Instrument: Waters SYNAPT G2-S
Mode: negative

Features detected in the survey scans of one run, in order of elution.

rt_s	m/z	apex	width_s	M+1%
163	567.165	1.3e3	4	-
163	231.122	8.9e2	6	-
163	358.094	6.8e2	4	-
163	257.137	5.8e2	8	-
164	253.049	3.8e3	6	-
164	488.152	3.6e3	4	-
164	306.136	3.4e3	5	-
164	385.110	3.0e3	5	-
164	418.203	2.9e3	3	-
164	162.023	2.7e3	5	-
164	179.034	2.0e3	19	-
164	263.112	1.9e3	3	-
164	164.071	1.8e3	5	-
164	395.129	1.1e3	4	-
164	216.980	1.0e3	14	-
164	259.992	9.2e2	14	-
164	509.035	8.3e2	28	-
164	402.041	7.3e2	11	-
164	419.182	6.7e2	7	-
164	197.081	6.3e2	14	-
164	257.011	5.6e2	36	-
164	176.028	4.6e2	10	-
165	111.081	1.9e3	5	-
165	256.118	1.7e3	8	-
165	341.121	1.7e3	6	-
165	320.114	1.4e3	5	-
165	429.209	1.3e3	5	-
165	388.156	1.3e3	6	-
165	266.103	9.1e2	4	-
165	509.032	8.5e2	27	-
165	215.128	7.6e2	8	-
165	445.202	6.4e2	13	-
165	262.070	4.4e2	6	-
167	332.115	1.8e3	9	24
167	216.123	1.5e3	6	-
167	381.062	1.3e3	17	-
167	379.155	1.1e3	5	-
167	647.117	9.8e2	5	-
167	137.024	7.0e2	10	-
167	192.066	6.8e2	8	-
167	447.222	6.1e2	6	-
167	447.181	4.3e2	15	-
167	314.109	4.1e2	8	-
167	346.131	3.6e2	6	-
168	429.173	2.2e3	5	-
168	378.156	2.1e3	5	-
168	242.012	1.3e3	9	-
168	225.112	1.0e3	8	-
168	395.025	8.7e2	17	-
168	225.076	8.6e2	5	-
168	431.184	5.8e2	8	-
168	259.027	5.6e2	14	-
169	405.173	1.3e3	9	28
169	261.132	1.2e3	8	-
169	136.040	1.0e3	4	-
169	195.065	9.7e2	7	-
169	489.155	8.7e2	7	-
169	340.184	6.6e2	11	-
169	439.156	6.0e2	8	-
169	353.124	4.6e2	8	-
169	529.061	4.3e2	5	-
169	446.205	3.3e2	6	-
169	381.118	3.0e2	11	-
170	644.101	3.7e3	4	-
170	255.065	2.8e3	4	16
170	587.137	1.5e3	3	-
170	369.095	1.3e3	4	-
170	666.083	1.2e3	4	-
170	392.135	1.0e3	5	-
170	254.102	1.0e3	4	-
170	255.123	7.5e2	8	-
170	461.068	7.2e2	7	-
170	307.172	6.1e2	11	-
170	301.163	5.9e2	16	-
170	437.161	5.4e2	4	-
170	282.136	3.3e2	10	-
171	121.066	3.2e3	4	-
171	202.108	2.7e3	4	-
171	348.146	2.4e3	5	-
171	263.148	2.0e3	5	-
171	119.050	1.8e3	5	-
171	417.173	1.8e3	7	30
171	243.122	1.6e3	6	-
171	418.204	1.3e3	5	-
171	167.035	1.3e3	9	-
171	193.035	1.3e3	5	-
171	187.134	1.2e3	5	-
171	291.107	1.2e3	3	-
171	213.076	1.2e3	6	-
171	403.157	1.0e3	5	-
171	187.006	9.7e2	17	-
171	245.138	8.9e2	8	-
171	535.103	8.7e2	7	-
171	338.039	8.1e2	7	-
171	259.117	8.0e2	7	-
171	153.092	7.7e2	11	-
171	377.167	7.3e2	4	-
171	491.077	6.8e2	4	-
171	357.115	6.4e2	14	-
171	205.007	5.4e2	22	-
171	204.029	5.3e2	25	-
171	288.090	4.9e2	7	-
171	232.976	4.4e2	25	-
171	304.120	4.3e2	14	-
171	411.129	4.0e2	6	-
171	127.113	4.0e2	4	-
171	387.165	3.6e2	12	-
171	351.017	3.3e2	4	-
171	301.127	3.2e2	24	-
171	239.070	3.0e2	12	-
171	209.045	2.3e2	5	-
172	373.147	2.1e3	4	-
172	251.103	1.2e3	5	-
172	257.102	1.1e3	5	-
172	367.139	9.7e2	6	-
172	358.196	8.7e2	6	-
172	525.149	6.6e2	6	-
172	441.172	6.3e2	14	-
172	625.135	5.6e2	10	-
172	443.187	5.5e2	31	-
172	283.059	4.9e2	5	-
172	282.967	4.8e2	16	-
172	239.090	4.6e2	4	-
172	453.101	2.4e2	7	-
173	266.993	2.1e3	17	-
173	419.188	1.3e3	5	-
173	614.184	1.1e3	7	-
173	283.153	1.1e3	4	-
173	463.084	8.2e2	8	-
173	440.150	8.2e2	6	-
173	317.158	3.4e2	8	-
174	204.004	4.5e3	25	-
174	319.137	3.9e3	4	-
174	547.139	2.6e3	4	-
174	223.060	1.9e3	4	-
174	419.085	1.7e3	7	-
174	229.107	1.0e3	4	-
174	292.121	8.0e2	4	-
174	449.198	7.5e2	8	-
174	254.980	4.6e2	27	-
174	277.001	3.8e2	14	-
175	652.156	3.2e3	6	23
175	204.997	2.5e3	24	-
175	335.168	1.9e3	6	-
175	132.045	1.7e3	10	-
175	252.085	5.8e2	8	-
175	665.163	4.5e2	7	-
175	360.146	4.2e2	8	-
176	477.099	2.7e3	7	-
176	680.061	2.2e3	6	-
176	691.087	1.7e3	4	28
176	183.102	8.1e2	11	-
176	696.033	4.3e2	8	-
176	513.060	4.3e2	7	-
176	579.169	2.7e2	9	-
178	1003.201	3.2e3	6	-
178	307.138	2.3e3	4	-
178	204.066	2.1e3	5	-
178	299.053	1.9e3	4	-
178	847.257	7.8e2	7	69
178	284.030	7.0e2	5	-
178	221.084	5.1e2	7	-
178	661.086	3.8e2	6	-
178	593.068	3.5e2	8	-
178	157.013	3.4e2	14	-
178	366.173	2.8e2	9	-
179	364.177	3.9e3	11	-
179	228.123	3.7e3	3	-
179	171.102	3.6e3	13	-
179	346.094	2.2e3	7	-
179	256.117	1.6e3	5	-
179	491.152	1.2e3	4	-
180	416.152	2.6e3	9	21
180	446.989	2.2e3	8	27
180	206.082	1.9e3	4	-
180	427.193	1.8e3	6	-
180	347.166	1.7e3	4	-
180	479.998	1.7e3	7	27
180	467.055	1.4e3	6	-
180	595.125	1.1e3	14	-
180	196.060	7.5e2	4	-
180	495.970	6.6e2	7	-
180	462.964	5.6e2	10	-
180	377.179	4.1e2	12	-
180	272.990	3.1e2	16	-
180	268.117	2.4e2	10	-
180	329.119	2.3e2	11	-
181	285.038	1.9e3	4	-
181	268.035	1.5e3	3	-
181	318.135	1.5e3	4	-
181	413.140	1.4e3	4	-
181	239.089	1.1e3	4	-
181	203.082	1.1e3	3	-
181	225.112	8.7e2	5	-
181	289.036	6.5e2	9	-
181	319.210	5.4e2	19	-
181	331.137	4.3e2	4	-
181	297.169	3.5e2	12	-
181	435.119	3.3e2	9	-
182	120.045	2.9e3	4	-
